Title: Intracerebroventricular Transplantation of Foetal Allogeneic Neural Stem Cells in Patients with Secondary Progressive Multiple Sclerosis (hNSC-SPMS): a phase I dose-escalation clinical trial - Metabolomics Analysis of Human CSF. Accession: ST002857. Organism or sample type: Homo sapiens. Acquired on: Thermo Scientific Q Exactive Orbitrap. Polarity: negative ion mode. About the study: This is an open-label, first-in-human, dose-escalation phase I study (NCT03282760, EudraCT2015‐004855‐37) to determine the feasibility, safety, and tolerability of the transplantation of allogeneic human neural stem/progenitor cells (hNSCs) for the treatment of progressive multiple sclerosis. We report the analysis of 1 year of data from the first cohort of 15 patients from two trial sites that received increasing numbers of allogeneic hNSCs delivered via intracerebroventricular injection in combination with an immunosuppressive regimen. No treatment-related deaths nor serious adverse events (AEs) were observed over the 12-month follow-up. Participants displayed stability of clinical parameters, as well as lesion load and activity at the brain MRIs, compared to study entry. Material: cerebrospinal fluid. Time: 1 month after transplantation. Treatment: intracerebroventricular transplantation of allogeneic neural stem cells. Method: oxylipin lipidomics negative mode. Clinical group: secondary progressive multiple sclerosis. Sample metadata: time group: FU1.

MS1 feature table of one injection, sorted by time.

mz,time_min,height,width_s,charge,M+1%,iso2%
337.867,0.82,1.2e5,4,-,-,-
455.781,0.82,1.1e5,5,-,-,-
253.861,0.82,1.0e5,3,-,-,-
373.817,0.82,1.0e5,5,-,-,-
141.867,0.82,8.5e4,5,-,-,-
339.864,0.82,7.2e4,4,-,-,-
149.934,0.82,7.1e4,4,-,-,-
292.828,0.82,6.6e4,4,-,-,-
297.381,0.82,6.0e4,3,-,-,-
457.778,0.82,5.7e4,4,-,-,-
417.807,0.82,5.4e4,4,-,-,-
212.886,0.82,5.2e4,4,-,-,-
295.874,0.82,5.1e4,4,-,-,-
477.763,0.82,5.0e4,4,-,-,-
241.793,0.82,5.0e4,5,-,-,-
296.812,0.82,4.9e4,5,-,-,-
484.790,0.82,4.8e4,2,-,-,-
140.011,0.82,4.8e4,5,-,-,-
433.773,0.82,4.4e4,4,-,-,-
431.776,0.82,4.2e4,4,-,-,-
170.846,0.82,3.9e4,2,-,-,-
249.887,0.82,3.4e4,3,-,-,-
275.957,0.82,2.3e5,6,-,-,-
315.859,0.82,2.1e5,5,-,-,-
163.846,0.82,2.0e5,5,-,-,-
277.913,0.82,1.7e5,5,-,-,-
359.849,0.82,9.9e4,5,-,-,-
453.784,0.82,9.7e4,5,-,-,-
171.006,0.82,9.4e4,18,-,-,-
352.783,0.82,6.2e4,3,-,-,-
302.395,0.82,6.0e4,3,-,-,-
361.846,0.82,5.9e4,5,-,-,-
419.804,0.82,5.0e4,4,-,-,-
375.840,0.82,3.6e4,3,-,-,-
344.893,0.82,3.5e4,4,-,-,-
424.834,0.82,3.4e4,2,-,-,-
317.856,0.83,1.2e5,5,-,-,-
184.903,0.83,8.8e4,5,-,-,-
165.843,0.83,5.8e4,4,-,-,-
142.875,0.83,4.2e4,4,-,-,-
185.894,0.83,4.0e4,3,-,-,-
582.806,0.83,3.2e4,4,-,-,-
161.849,0.83,1.6e5,5,-,-,-
159.878,0.83,9.9e4,5,-,-,-
221.842,0.83,8.0e4,6,-,-,-
143.864,0.83,4.8e4,4,-,-,-
220.871,0.83,4.4e4,2,-,-,-
164.926,0.83,3.3e4,2,-,-,-
100.998,0.83,3.1e4,3,-,-,-
209.833,0.84,1.6e5,5,-,-,-
129.866,0.84,1.4e5,7,-,-,-
286.862,0.84,5.4e4,2,-,-,-
288.859,0.84,5.0e4,2,-,-,-
128.877,0.84,4.6e4,3,-,-,-
306.919,0.84,3.5e4,2,-,-,-
421.851,0.84,2.5e4,2,-,-,-
230.900,0.84,2.4e4,2,-,-,-
200.886,0.84,2.2e4,2,-,-,-
585.982,0.85,3.9e4,3,-,-,-
335.917,0.85,3.8e4,2,-,-,-
198.889,0.85,3.7e4,2,-,-,-
238.932,0.85,3.6e4,2,-,-,-
296.890,0.85,3.5e4,2,-,-,-
228.903,0.85,3.4e4,2,-,-,-
587.979,0.85,3.2e4,2,-,-,-
445.085,0.85,2.9e4,3,-,-,-
623.955,0.85,2.9e4,2,-,-,-
369.878,0.85,2.7e4,2,-,-,-
173.118,0.85,2.2e4,2,-,-,-
132.966,0.85,8.7e4,2,-,-,-
126.880,0.85,7.6e4,3,-,-,-
123.877,0.85,7.1e4,7,-,-,-
159.859,0.85,5.7e4,5,-,-,-
161.875,0.85,5.3e4,4,-,-,-
221.834,0.85,4.8e4,4,-,-,-
170.870,0.85,4.7e4,2,-,-,-
187.873,0.85,4.7e4,2,-,-,-
325.888,0.85,4.4e4,2,-,-,-
223.831,0.85,4.0e4,2,-,-,-
172.867,0.85,2.9e4,2,-,-,-
262.945,0.85,2.2e4,2,-,-,-
157.862,0.86,9.9e4,6,-,-,-
341.929,0.86,6.2e4,2,-,-,-
223.918,0.86,4.4e4,6,-,-,-
201.870,0.86,4.3e4,2,-,-,-
217.952,0.87,8.3e4,2,-,-,-
105.018,0.87,7.1e4,2,-,-,-
171.896,0.87,3.2e4,2,-,-,-
119.034,0.87,2.6e5,2,-,-,-
103.919,0.87,2.2e5,62,-,-,-
187.022,0.87,1.3e5,3,-,-,-
133.049,0.87,1.3e5,1,-,-,-
548.023,0.87,1.0e5,1,-,-,-
405.029,0.87,8.8e4,3,-,-,-
169.899,0.87,5.3e4,4,-,-,-
176.904,0.87,4.5e4,10,-,-,-
524.847,0.87,4.5e4,12,-,-,-
129.018,0.88,3.5e5,2,-,-,-
382.101,0.88,3.3e5,2,-,-,-
173.009,0.88,3.2e5,3,-,-,-
365.136,0.88,2.7e5,2,-,-,-
457.941,0.88,2.5e5,4,-,-,-
211.083,0.88,2.5e5,2,-,-,-
180.066,0.88,2.5e5,2,-,-,-
432.985,0.88,2.5e5,2,-,-,-
151.025,0.88,2.2e5,2,-,-,-
187.977,0.88,1.9e5,1,-,-,-
185.993,0.88,1.9e5,2,-,-,-
466.969,0.88,1.9e5,2,-,-,-
240.049,0.88,1.9e5,1,-,-,-
124.890,0.88,1.8e5,12,-,-,-
448.022,0.88,1.8e5,1,-,-,-
435.959,0.88,1.8e5,4,-,-,-
218.103,0.88,1.8e5,2,-,-,-
261.041,0.88,1.8e5,2,-,-,-
130.050,0.88,1.7e5,2,-,-,-
276.086,0.88,1.7e5,2,-,-,-
123.901,0.88,1.7e5,39,-,-,-
203.014,0.88,1.7e5,3,-,-,-
289.974,0.88,1.7e5,3,-,-,-
479.923,0.88,1.6e5,4,-,-,-
243.968,0.88,1.5e5,2,-,-,-
510.852,0.88,1.4e5,13,-,-,-
202.072,0.88,1.4e5,2,-,-,-
232.976,0.88,1.4e5,2,-,-,-
243.062,0.88,1.3e5,2,-,-,-
260.024,0.88,1.3e5,2,-,-,-
208.983,0.88,1.3e5,3,-,-,-
551.149,0.88,1.3e5,2,1,34,-
197.068,0.88,1.3e5,1,-,-,-
315.097,0.88,1.3e5,1,-,-,-
181.036,0.88,1.3e5,1,-,-,-
325.016,0.88,1.3e5,3,-,-,-
313.052,0.88,1.2e5,2,-,-,-
205.035,0.88,1.2e5,1,-,-,-
171.946,0.88,1.2e5,3,-,-,-
242.067,0.88,1.1e5,1,-,-,-
267.074,0.88,1.1e5,1,-,-,-
467.959,0.88,1.1e5,3,-,-,-
279.040,0.88,1.1e5,1,-,-,-
257.076,0.88,1.1e5,3,-,-,-
180.917,0.88,1.0e5,8,-,-,-
384.047,0.88,1.0e5,2,-,-,-
160.061,0.88,1.0e5,2,-,-,-
155.951,0.88,1.0e5,5,-,-,-
490.944,0.88,9.9e4,2,-,-,-
201.993,0.88,9.9e4,2,-,-,-
309.008,0.88,9.8e4,1,-,-,-
243.932,0.88,9.7e4,9,-,-,-
260.078,0.88,9.5e4,2,-,-,-
258.959,0.88,9.2e4,3,-,-,-
301.973,0.88,9.1e4,2,-,-,-
311.956,0.88,9.0e4,3,-,-,-
187.041,0.88,8.7e4,1,-,-,-
570.004,0.88,8.4e4,1,-,-,-
341.909,0.88,8.2e4,26,-,-,-
257.900,0.88,8.2e4,9,-,-,-
293.055,0.88,7.9e4,1,-,-,-
434.981,0.88,7.8e4,1,-,-,-
144.066,0.88,7.7e4,2,-,-,-
246.008,0.88,7.5e4,1,-,-,-
381.040,0.88,7.4e4,2,-,-,-
488.870,0.88,7.1e4,15,-,-,-
146.045,0.88,7.1e4,2,-,-,-
524.928,0.88,6.9e4,1,-,-,-
443.014,0.88,6.7e4,2,-,-,-
143.951,0.88,6.5e4,9,-,-,-
347.048,0.88,6.4e4,2,-,-,-
263.009,0.88,6.3e4,3,-,-,-
169.061,0.88,6.2e4,63,-,-,-
234.915,0.88,6.2e4,2,-,-,-
546.829,0.88,6.1e4,7,-,-,-
235.974,0.88,5.6e4,3,-,-,-
173.962,0.88,5.6e4,2,-,-,-
117.018,0.88,5.5e4,4,-,-,-
114.019,0.88,5.1e4,13,-,-,-
116.034,0.88,5.1e4,4,-,-,-
141.030,0.88,5.1e4,10,-,-,-
237.008,0.88,5.1e4,4,-,-,-
291.941,0.88,5.0e4,1,-,-,-
250.976,0.88,5.0e4,6,-,-,-
332.961,0.88,4.7e4,4,-,-,-
390.001,0.88,4.5e4,12,-,-,-
363.891,0.88,4.3e4,22,-,-,-
371.920,0.88,4.0e4,2,-,-,-
413.904,0.88,3.1e5,4,1,11,29
347.979,0.88,2.4e5,3,-,-,-
132.867,0.88,2.3e5,24,-,-,-
248.979,0.88,1.8e5,4,-,-,-
134.864,0.88,1.7e5,4,-,-,-
101.023,0.88,1.6e5,3,-,-,-
222.030,0.88,1.5e5,2,-,-,-
213.001,0.88,1.5e5,5,-,-,-
151.050,0.88,1.5e5,67,-,-,-
383.024,0.88,1.3e5,3,-,-,-
137.035,0.88,1.3e5,8,-,-,-
166.062,0.88,1.1e5,18,-,-,-
207.923,0.88,1.1e5,13,-,-,-
258.997,0.88,1.0e5,3,-,-,-
139.050,0.88,9.9e4,23,-,-,-
423.933,0.88,9.4e4,11,-,-,-
292.943,0.88,9.4e4,2,-,-,-
180.077,0.88,9.1e4,65,-,-,-
537.882,0.88,7.8e4,4,-,-,-
471.863,0.88,7.7e4,4,-,-,-
169.047,0.88,7.6e4,1,-,-,-
107.906,0.88,7.4e4,4,-,-,-
192.077,0.88,7.4e4,63,-,-,-
353.950,0.88,7.4e4,3,-,-,-
405.007,0.88,7.1e4,2,-,-,-
316.956,0.88,7.0e4,3,-,-,-
371.011,0.88,6.9e4,3,-,-,-
269.088,0.88,6.8e4,2,-,-,-
136.862,0.88,6.7e4,23,-,-,-
326.984,0.88,6.7e4,3,-,-,-
291.071,0.88,6.6e4,1,-,-,-
138.030,0.88,6.2e4,7,-,-,-
252.980,0.88,6.1e4,3,-,-,-
269.942,0.88,6.1e4,3,-,-,-
155.045,0.88,5.7e4,9,-,-,-
259.999,0.88,5.7e4,3,-,-,-
204.941,0.88,5.6e4,3,-,-,-
294.940,0.88,5.5e4,2,-,-,-
142.050,0.88,5.4e4,11,-,-,-
188.046,0.88,5.2e4,5,-,-,-
110.024,0.88,5.1e4,26,-,-,-
568.811,0.88,5.1e4,10,-,-,-
219.089,0.88,5.0e4,23,-,-,-
427.011,0.88,5.0e4,3,-,-,-
134.046,0.88,4.6e4,135,-,-,-
286.935,0.88,4.6e4,7,-,-,-
318.953,0.88,4.5e4,3,-,-,-
269.026,0.88,4.0e4,3,-,-,-
382.975,0.88,3.8e4,3,-,-,-
166.949,0.88,3.5e4,3,-,-,-
199.022,0.88,3.5e4,3,-,-,-
208.974,0.88,3.4e4,3,-,-,-
150.066,0.89,3.2e5,69,-,-,-
369.961,0.89,3.0e5,3,-,-,-
171.027,0.89,2.8e5,8,-,-,-
227.905,0.89,1.9e5,3,-,-,-
162.995,0.89,1.9e5,3,-,-,-
125.035,0.89,1.9e5,24,-,-,-
162.067,0.89,1.3e5,66,-,-,-
427.920,0.89,9.7e4,3,-,-,-
178.062,0.89,8.2e4,9,-,-,-
217.883,0.89,7.5e4,10,-,-,-
108.019,0.89,7.3e4,66,-,-,-
363.881,0.89,6.7e4,18,-,-,-
192.917,0.89,6.5e4,13,-,-,-
273.013,0.89,5.8e4,2,-,-,-
473.860,0.89,5.6e4,3,-,-,-
173.046,0.89,5.3e4,7,-,-,-
322.856,0.89,4.2e4,5,-,-,-
209.920,0.89,3.6e4,6,-,-,-
148.967,0.89,3.1e4,3,-,-,-
192.936,0.90,1.1e5,5,-,-,-
180.920,0.90,6.1e4,8,-,-,-
177.022,0.90,5.8e4,2,-,-,-
183.915,0.90,5.2e4,5,-,-,-
205.098,0.90,4.7e4,2,-,-,-
293.877,0.90,4.2e4,3,-,-,-
172.051,0.90,3.9e4,5,-,-,-
236.856,0.90,3.4e4,4,-,-,-
181.918,0.90,1.5e5,4,-,-,-
113.034,0.90,7.5e4,26,-,-,-
142.040,0.90,4.3e4,26,-,-,-
213.078,0.90,3.2e4,3,-,-,-
144.966,0.90,3.2e4,4,-,-,-
144.869,0.90,2.9e4,3,-,-,-
227.054,0.91,1.4e5,3,-,-,-
172.998,0.91,1.1e5,3,-,-,-
154.927,0.91,1.1e5,16,-,-,-
189.078,0.91,1.0e5,27,-,-,-
208.953,0.91,7.8e4,14,-,-,-
193.073,0.91,5.7e4,7,-,-,-
198.924,0.91,5.1e4,6,-,-,-
195.934,0.91,4.9e4,5,-,-,-
241.069,0.91,4.8e4,2,-,-,-
259.130,0.91,4.6e4,3,-,-,-
120.898,0.91,4.2e4,8,-,-,-
151.062,0.91,4.1e4,24,-,-,-
200.921,0.91,3.9e4,1,-,-,-
302.898,0.91,3.7e4,9,-,-,-
166.835,0.91,3.6e4,3,-,-,-
162.842,0.91,1.1e5,5,-,-,-
175.014,0.91,8.4e4,5,-,-,-
116.024,0.91,6.8e4,66,-,-,-
174.995,0.91,4.4e4,2,-,-,-
110.043,0.91,3.3e4,66,-,-,-
292.987,0.91,3.3e4,8,-,-,-
175.062,0.92,1.2e5,9,-,-,-
174.887,0.92,4.3e4,8,-,-,-
149.035,0.92,4.0e4,7,-,-,-
166.050,0.92,3.7e4,2,-,-,-
190.062,0.92,3.6e4,6,-,-,-
154.050,0.92,3.5e4,83,-,-,-
282.959,0.92,3.4e4,5,-,-,-
203.057,0.92,3.3e4,4,-,-,-
136.892,0.92,3.2e4,4,-,-,-
122.024,0.92,3.0e4,13,-,-,-
177.040,0.92,2.9e4,5,-,-,-
164.035,0.93,6.8e4,4,-,-,-
146.035,0.93,6.5e4,8,-,-,-
216.089,0.93,5.0e4,8,-,-,-
154.898,0.93,3.7e4,10,-,-,-
176.046,0.93,3.6e4,6,-,-,-
146.866,0.93,3.0e4,2,-,-,-
250.955,0.93,3.0e4,5,-,-,-
150.055,0.93,2.8e5,4,-,-,-
122.035,0.93,2.3e5,22,-,-,-
134.035,0.93,2.3e5,26,-,-,-
145.051,0.93,1.6e5,21,-,-,-
152.046,0.93,9.1e4,9,-,-,-
111.019,0.93,8.2e4,22,-,-,-
149.046,0.93,7.9e4,25,-,-,-
177.078,0.93,7.8e4,65,-,-,-
187.062,0.93,7.8e4,9,-,-,-
205.073,0.93,5.6e4,8,-,-,-
150.030,0.93,5.3e4,6,-,-,-
195.114,0.93,4.8e4,7,-,-,-
134.024,0.93,4.7e4,3,-,-,-
207.089,0.93,4.5e4,27,-,-,-
128.870,0.93,4.2e4,13,-,-,-
158.072,0.93,2.9e4,3,-,-,-
136.051,0.94,2.5e5,23,-,-,-
181.050,0.94,1.7e5,4,-,-,-
131.035,0.94,1.3e5,11,-,-,-
185.043,0.94,4.4e4,6,-,-,-
190.073,0.94,4.3e4,6,-,-,-
126.030,0.94,4.0e4,25,-,-,-
383.977,0.94,3.7e4,3,-,-,-
137.046,0.94,3.3e4,4,-,-,-
217.073,0.94,3.1e4,3,-,-,-
341.930,0.94,3.0e4,3,-,-,-
198.078,0.94,3.0e4,3,-,-,-
260.984,0.94,2.8e4,16,-,-,-
135.019,0.94,2.8e4,3,-,-,-
127.014,0.94,2.6e4,4,-,-,-
130.943,0.94,2.3e4,3,-,-,-
148.051,0.95,3.0e5,23,-,-,-
124.051,0.95,1.9e5,67,-,-,-
163.062,0.95,1.8e5,22,-,-,-
121.040,0.95,1.6e5,66,-,-,-
133.040,0.95,1.3e5,65,-,-,-
110.035,0.95,1.2e5,65,-,-,-
107.024,0.95,1.2e5,64,-,-,-
160.051,0.95,1.0e5,11,-,-,-
102.956,0.95,9.4e4,13,-,-,-
119.024,0.95,9.0e4,11,-,-,-
162.019,0.95,7.2e4,11,-,-,-
183.077,0.95,6.9e4,67,-,-,-
172.062,0.95,4.6e4,23,-,-,-
104.953,0.95,4.5e4,12,-,-,-
238.932,0.95,3.9e4,12,-,-,-
316.948,0.95,3.1e4,12,-,-,-
142.995,0.95,2.9e4,2,-,-,-
196.072,0.95,2.8e4,3,-,-,-
161.961,0.95,2.3e5,39,-,-,-
205.839,0.95,1.1e5,14,-,-,-
140.046,0.95,9.3e4,22,-,-,-
280.990,0.95,8.5e4,20,-,-,-
112.039,0.95,6.5e4,100,-,-,-
209.834,0.95,3.6e4,13,-,-,-
120.019,0.95,3.4e4,26,-,-,-
129.878,0.95,3.3e4,10,-,-,-
130.868,0.95,3.2e4,7,-,-,-
135.067,0.95,2.7e4,18,-,-,-
126.880,0.96,6.5e4,25,-,-,-
276.001,0.96,5.4e4,3,-,-,-
259.947,0.96,4.2e4,35,-,-,-
369.878,0.96,3.4e4,9,-,-,-
172.867,0.96,3.3e4,23,-,-,-
128.877,0.96,4.6e4,24,-,-,-
341.899,0.96,2.8e4,11,-,-,-
325.888,0.97,5.6e4,10,-,-,-
186.856,0.97,4.2e4,47,-,-,-
263.009,0.97,3.5e4,3,-,-,-
201.993,0.97,3.0e4,2,-,-,-
210.950,0.98,3.3e4,7,-,-,-
139.016,0.98,2.8e4,27,-,-,-
199.022,0.98,2.8e4,3,-,-,-
156.999,0.98,2.4e4,7,-,-,-
245.947,0.98,2.2e5,38,-,-,-
189.957,0.98,1.0e5,59,-,-,-
287.942,0.98,7.7e4,37,-,-,-
223.918,0.98,4.3e4,14,-,-,-
112.998,0.99,2.4e4,3,-,-,-
357.925,1.00,1.4e5,33,-,-,-
145.966,1.00,1.0e5,39,-,-,-
335.917,1.00,9.7e4,26,-,-,-
213.049,1.00,3.9e4,15,-,-,-
150.988,1.00,3.2e4,3,-,-,-
311.943,1.00,2.4e4,2,-,-,-
267.929,1.01,1.7e5,34,-,-,-
291.886,1.01,1.5e5,4,-,-,-
293.883,1.01,1.0e5,4,-,-,-
104.927,1.01,9.8e4,42,-,-,-
207.837,1.01,9.5e4,14,-,-,-
225.916,1.01,8.5e4,73,-,-,-
